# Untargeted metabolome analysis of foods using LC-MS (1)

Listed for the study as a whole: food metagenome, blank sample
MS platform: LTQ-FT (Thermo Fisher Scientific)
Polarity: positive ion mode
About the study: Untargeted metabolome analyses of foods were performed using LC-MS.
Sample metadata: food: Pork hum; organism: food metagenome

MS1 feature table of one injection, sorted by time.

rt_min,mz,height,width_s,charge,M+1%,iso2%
10.07,227.113,4.9e5,16,-,-,-
10.07,227.113,2.9e5,13,-,-,-
10.18,227.114,5.6e5,7,-,-,-
10.38,227.114,6.9e5,23,1,10,-
10.41,453.220,1.7e6,28,1,18,2
10.49,475.202,7.1e5,14,1,21,-
10.51,767.255,2.9e5,12,1,28,-
10.54,249.096,2.3e5,11,1,7,-
10.56,519.166,8.2e5,43,-,-,-
10.59,497.184,4.3e5,18,1,16,-
10.61,655.141,4.9e5,26,-,-,-
10.61,791.116,2.2e5,23,1,26,-
10.64,723.129,3.7e5,13,1,24,-
10.64,543.028,3.4e5,21,1,13,-
10.64,249.096,2.2e5,14,-,-,-
10.66,611.015,3.6e5,21,-,-,-
10.66,679.003,2.7e5,21,1,19,-
10.82,407.053,2.4e5,34,-,-,-
10.84,475.040,2.3e5,26,-,-,-
10.89,847.022,2.5e5,13,1,31,-
10.94,509.126,3.6e5,12,1,17,-
10.94,689.065,3.0e5,12,1,24,-
10.96,621.077,3.6e5,12,1,18,-
10.96,587.013,2.8e5,8,-,-,-
10.96,813.119,2.5e5,10,1,26,-
10.96,487.143,2.4e5,12,1,18,-
10.99,553.089,3.4e5,12,1,20,-
10.99,531.107,3.3e5,12,1,18,-
10.99,372.988,2.6e5,14,-,-,-
10.99,835.102,2.5e5,10,1,34,-
10.99,857.084,2.4e5,10,1,30,-
10.99,925.071,2.3e5,11,1,24,-
10.99,880.944,2.2e5,11,1,22,-
10.99,744.969,2.2e5,10,-,-,-
10.99,812.957,2.1e5,11,1,18,-
11.01,440.976,3.1e5,12,-,-,-
11.01,271.078,2.5e5,17,1,18,-
11.01,676.982,2.2e5,10,-,-,-
11.01,711.047,2.2e5,12,1,23,-
11.03,508.963,2.7e5,14,-,-,-
11.03,339.065,2.2e5,31,-,-,-
11.06,587.154,5.7e5,38,1,19,-
11.12,767.255,2.9e5,18,-,-,-
11.15,249.096,3.1e5,12,1,12,-
11.26,519.166,1.0e6,10,1,20,-
11.29,271.078,4.6e5,10,-,-,-
11.29,339.065,2.1e5,6,-,-,-
11.31,587.154,5.9e5,10,1,25,-
11.59,435.108,2.2e5,7,-,-,-
11.61,425.080,5.0e5,8,1,11,-
11.61,441.054,2.4e5,5,-,-,-
11.61,750.201,2.4e5,84,-,-,-
11.61,280.092,2.1e5,8,-,-,-
11.64,529.174,9.8e5,10,1,20,-
11.64,536.156,3.9e5,6,-,-,-
11.64,827.172,3.8e5,6,-,-,-
11.64,1171.304,3.6e5,6,1,42,59
11.64,843.093,3.2e5,81,-,-,-
11.64,902.271,3.0e5,6,-,-,-
11.64,931.266,2.7e5,7,-,-,-
11.64,562.949,2.5e5,81,-,-,-
11.64,962.240,2.4e5,81,-,-,-
11.64,843.146,2.3e5,4,-,-,-
11.64,517.715,2.2e5,83,-,-,-
11.66,367.121,8.4e6,11,1,10,1
11.66,769.212,1.4e6,8,1,25,33
11.66,383.095,1.2e6,11,1,11,9
11.66,624.224,9.6e5,10,1,21,4
11.66,1113.346,9.5e5,8,1,48,38
11.66,785.187,4.7e5,7,1,35,39
11.66,880.288,4.0e5,6,1,44,-
11.68,873.307,1.3e6,10,1,36,12
11.68,709.229,3.0e5,13,1,26,-
11.68,1129.319,2.7e5,7,1,29,45
11.71,711.250,4.9e7,8,1,14,3
11.71,727.228,1.6e6,11,1,24,7
11.71,258.110,5.8e5,8,-,-,-
11.71,709.239,5.0e5,16,1,26,-
11.71,434.187,3.5e5,7,1,16,-
11.73,345.139,4.2e5,6,-,-,-
11.73,205.068,3.8e5,14,-,-,-
11.73,1055.386,2.7e5,11,1,35,-
11.73,258.109,2.1e5,13,-,-,-
11.75,549.200,3.6e5,14,1,23,-
11.78,492.191,1.6e7,16,1,14,2
11.78,654.245,7.2e5,19,1,26,6
11.78,205.068,4.3e5,12,1,8,-
11.78,1180.456,3.5e5,13,1,49,20
11.82,836.325,9.9e5,16,1,30,9
11.82,387.147,4.8e5,13,1,11,-
11.85,689.271,2.2e6,16,1,28,6
11.85,345.139,6.6e5,14,1,13,-
11.92,183.086,3.9e5,12,1,6,-
11.94,183.086,3.1e5,16,1,7,-
11.94,458.198,2.9e5,12,1,15,-
11.94,650.180,2.1e5,7,1,21,-
12.04,476.208,4.4e5,8,1,18,-
12.04,498.190,2.9e5,19,1,17,-
12.06,629.259,2.1e5,13,1,31,-
12.09,738.347,2.6e5,12,1,28,-
12.11,263.146,1.2e6,12,1,9,-
12.11,612.643,2.4e5,15,-,-,-
12.14,525.285,1.6e6,10,1,15,-
12.14,656.354,1.1e6,9,1,21,-
12.14,787.423,6.3e5,8,1,22,-
12.14,678.336,4.0e5,9,1,17,-
12.14,809.406,3.8e5,9,1,27,-
12.14,964.822,2.8e5,15,-,-,-
12.14,614.739,2.8e5,15,-,-,-
12.14,967.420,2.4e5,15,-,-,-
12.14,562.070,2.2e5,15,-,-,-
12.14,747.082,2.1e5,15,-,-,-
12.14,1049.562,2.1e5,8,-,-,-
12.16,547.267,2.2e5,12,-,-,-
12.19,717.268,2.8e5,9,1,24,-
12.19,586.197,2.6e5,9,1,23,-
12.21,249.156,2.4e5,13,1,8,-
12.24,668.191,2.5e5,12,1,28,-
12.38,348.070,9.8e5,12,1,10,-
12.38,695.133,5.9e5,9,1,16,-
12.38,714.184,2.6e5,14,1,24,5
12.53,367.121,3.1e5,31,-,-,-
12.53,668.191,2.6e5,10,1,20,-
12.70,712.113,3.7e5,9,1,20,-
12.70,715.167,2.2e5,6,1,22,-
12.73,687.140,2.2e5,9,1,25,-
12.75,693.187,9.0e5,18,-,-,-
12.75,719.084,7.3e5,20,-,-,-
12.80,349.054,4.1e6,15,1,8,1
12.83,697.099,2.4e7,11,1,13,2
12.83,1045.149,2.3e6,13,1,34,9
12.83,1393.197,6.5e5,13,1,49,15
12.83,882.117,2.8e5,13,2,54,-
12.83,1056.142,2.5e5,11,2,78,-
12.86,1067.133,4.6e5,17,1,38,10
12.96,613.159,3.2e5,10,1,21,9
13.25,462.218,3.0e5,13,1,18,-
13.30,348.070,5.2e5,10,1,9,-
13.30,695.133,2.4e5,7,1,24,-
13.32,653.111,8.7e5,7,1,16,3
13.32,672.106,2.7e5,7,1,21,-
13.35,442.122,3.5e5,7,1,14,-
13.37,688.101,4.1e5,4,-,-,-
13.39,364.065,5.0e5,5,-,-,-
13.39,669.106,2.6e5,11,1,30,-
13.39,654.095,2.4e5,7,1,20,-
13.42,308.091,1.5e6,4,1,10,5
13.42,431.141,2.9e5,13,1,22,-
13.42,204.122,2.5e5,7,-,-,-
13.44,576.171,1.2e6,7,1,21,-
13.44,204.123,3.9e5,5,-,-,-
13.44,750.201,3.0e5,9,-,-,-
13.44,262.128,2.7e5,7,-,-,-
13.44,528.241,2.5e5,5,-,-,-
13.44,1120.607,2.4e5,11,-,-,-
13.44,748.640,2.2e5,9,-,-,-
13.44,1127.629,2.1e5,11,-,-,-
13.44,1040.465,2.1e5,8,1,45,-
13.46,537.168,3.2e6,7,1,20,-
13.46,450.162,1.4e6,7,1,22,-
13.46,405.126,7.3e5,7,1,13,-
13.46,318.119,5.1e5,7,-,-,-
13.46,699.221,4.9e5,7,1,31,-
13.46,229.155,4.8e5,9,1,9,-
13.46,843.093,3.5e5,11,-,-,-
13.46,964.820,3.0e5,11,-,-,-
13.46,614.737,3.0e5,11,-,-,-
13.46,517.716,2.8e5,11,-,-,-
13.46,562.949,2.8e5,11,-,-,-
13.46,254.161,2.8e5,5,-,-,-
13.46,962.240,2.8e5,11,-,-,-
13.46,612.644,2.6e5,11,-,-,-
13.46,967.414,2.6e5,11,-,-,-
13.46,562.070,2.6e5,11,-,-,-
13.46,519.209,2.5e5,11,1,33,-
13.46,552.179,2.4e5,7,-,-,-
13.46,515.209,2.4e5,7,1,31,-
13.46,656.325,2.4e5,9,-,-,-
13.46,747.086,2.4e5,11,-,-,-
13.46,418.139,2.3e5,7,-,-,-
13.46,959.675,2.3e5,9,-,-,-
13.46,1124.107,2.2e5,11,-,-,-
13.46,677.018,2.1e5,12,-,-,-
13.48,269.088,1.1e6,8,1,12,-
13.50,229.153,2.5e5,11,1,18,-
14.46,476.233,2.6e5,23,1,19,3
18.69,697.099,1.4e6,8,1,14,3
18.72,349.054,1.2e6,10,1,8,1
18.75,693.186,3.9e5,11,1,21,4
18.77,308.091,6.3e5,6,1,11,-
18.77,673.090,2.3e5,6,-,-,-
18.82,348.070,4.3e5,7,1,9,-
18.86,653.111,8.0e5,7,1,19,2
18.89,669.106,3.2e5,7,1,17,-
18.91,318.119,3.3e5,9,1,16,-
18.91,654.095,2.8e5,8,1,19,-
18.98,526.212,3.6e5,11,1,20,-
19.31,431.140,1.1e6,10,1,14,1
19.63,613.219,2.1e5,22,-,-,-
19.66,269.088,1.3e6,10,1,10,1
